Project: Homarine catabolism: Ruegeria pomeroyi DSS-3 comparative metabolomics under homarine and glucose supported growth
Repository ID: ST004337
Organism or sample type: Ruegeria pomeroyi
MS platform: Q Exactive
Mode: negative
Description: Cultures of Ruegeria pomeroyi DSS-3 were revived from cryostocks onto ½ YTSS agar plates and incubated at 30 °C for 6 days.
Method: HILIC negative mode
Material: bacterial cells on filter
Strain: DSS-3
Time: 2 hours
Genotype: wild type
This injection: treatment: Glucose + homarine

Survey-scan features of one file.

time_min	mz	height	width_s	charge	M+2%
1.60	88.987	3.9e4	18	-	-
1.60	193.050	3.9e4	12	-	-
1.60	201.113	3.9e4	13	-	-
1.62	503.143	3.7e4	5	-	-
1.63	241.217	3.8e4	24	-	-
1.65	100.945	1.6e5	27	-	-
1.65	197.081	8.2e4	10	-	-
1.65	241.071	5.4e4	18	-	-
1.65	250.145	3.9e4	10	-	-
1.65	283.630	3.6e4	18	-	-
1.66	267.124	5.3e4	18	-	-
1.66	277.144	3.6e4	10	-	-
1.68	245.067	5.1e4	13	-	-
1.68	225.007	4.7e4	16	-	-
1.69	159.007	8.7e4	11	-	-
1.69	242.176	5.8e4	9	-	-
1.69	98.949	3.5e4	21	-	-
1.69	126.030	3.3e4	9	-	-
1.71	136.051	2.1e5	3	-	-
1.71	96.055	1.1e5	6	-	-
1.71	165.040	5.9e4	9	-	-
1.71	226.957	4.4e4	12	-	-
1.71	61.027	4.3e4	20	-	-
1.71	98.035	4.0e4	75	-	-
1.71	329.124	4.0e4	16	-	-
1.71	84.989	3.8e4	6	-	-
1.72	333.119	8.1e4	9	-	-
1.72	119.060	5.2e4	10	-	-
1.72	145.086	5.0e4	8	-	-
1.72	225.076	3.6e4	18	-	-
1.74	171.102	2.0e5	15	-	-
1.74	165.019	5.2e4	12	-	-
1.75	61.016	8.7e4	8	-	-
1.75	127.075	3.9e4	7	-	-
1.79	182.045	9.3e4	9	-	-
1.79	207.012	5.8e4	8	-	-
1.79	161.082	4.8e4	7	-	-
1.79	162.078	4.4e4	13	-	-
1.79	161.046	4.4e4	7	-	-
1.79	84.027	4.3e4	67	-	-
1.79	133.059	4.2e4	15	-	-
1.79	193.050	4.1e4	5	-	-
1.79	107.037	3.8e4	24	-	-
1.79	155.070	3.8e4	10	-	-
1.80	381.089	1.4e5	9	-	-
1.80	146.035	4.3e4	11	-	-
1.80	228.069	3.7e4	19	-	-
1.82	130.040	1.5e5	16	-	-
1.82	111.055	1.5e5	12	-	-
1.82	69.008	9.1e4	12	-	-
1.82	76.987	8.1e4	14	-	-
1.82	273.098	6.7e4	9	-	-
1.82	225.089	4.5e4	7	-	-
1.82	160.062	4.1e4	7	-	-
1.82	139.050	3.7e4	5	-	-
1.82	119.024	3.3e4	11	-	-
1.83	92.024	2.5e5	17	-	-
1.83	171.067	1.2e5	12	-	-
1.83	229.144	6.7e4	12	-	-
1.83	189.077	6.1e4	14	-	-
1.83	164.082	4.0e4	7	-	-
1.83	123.901	3.8e4	40	-	-
1.85	217.042	1.1e5	9	-	-
1.85	107.024	1.0e5	24	-	-
1.85	123.019	5.0e4	15	-	-
1.85	110.043	3.7e4	16	-	-
1.85	164.034	3.4e4	6	-	-
1.87	157.051	1.1e5	13	-	-
1.87	61.036	9.5e4	37	-	-
1.87	255.087	8.0e4	10	-	-
1.87	187.133	7.3e4	8	-	-
1.87	90.009	6.3e4	24	-	-
1.87	198.078	6.1e4	17	-	-
1.87	67.029	5.5e4	13	-	-
1.87	235.953	4.6e4	10	-	-
1.87	140.046	4.4e4	10	-	-
1.87	300.170	4.2e4	11	-	-
1.88	107.043	1.8e5	16	-	-
1.88	163.062	1.6e5	8	-	-
1.88	66.009	1.5e5	23	-	-
1.88	131.035	1.4e5	10	-	-
1.88	146.071	8.4e4	16	-	-
1.88	144.056	6.9e4	18	-	-
1.88	226.952	4.5e4	11	-	-
1.88	169.086	4.4e4	13	-	-
1.88	150.030	4.4e4	10	-	-
1.88	200.093	4.3e4	10	-	-
1.88	133.040	4.2e4	10	-	-
1.88	123.066	3.5e4	14	-	-
1.90	61.017	8.4e4	13	-	-
1.90	375.129	6.7e4	12	-	-
1.90	474.285	4.0e4	29	-	-
1.91	183.102	1.5e5	8	-	-
1.93	224.985	2.4e5	10	-	-
1.93	199.006	1.2e5	6	-	-
1.93	129.055	1.0e5	11	-	-
1.93	215.092	4.7e4	22	-	-
1.93	165.019	3.5e4	8	-	-
1.95	180.033	8.0e4	7	-	-
1.95	296.142	6.4e4	17	-	-
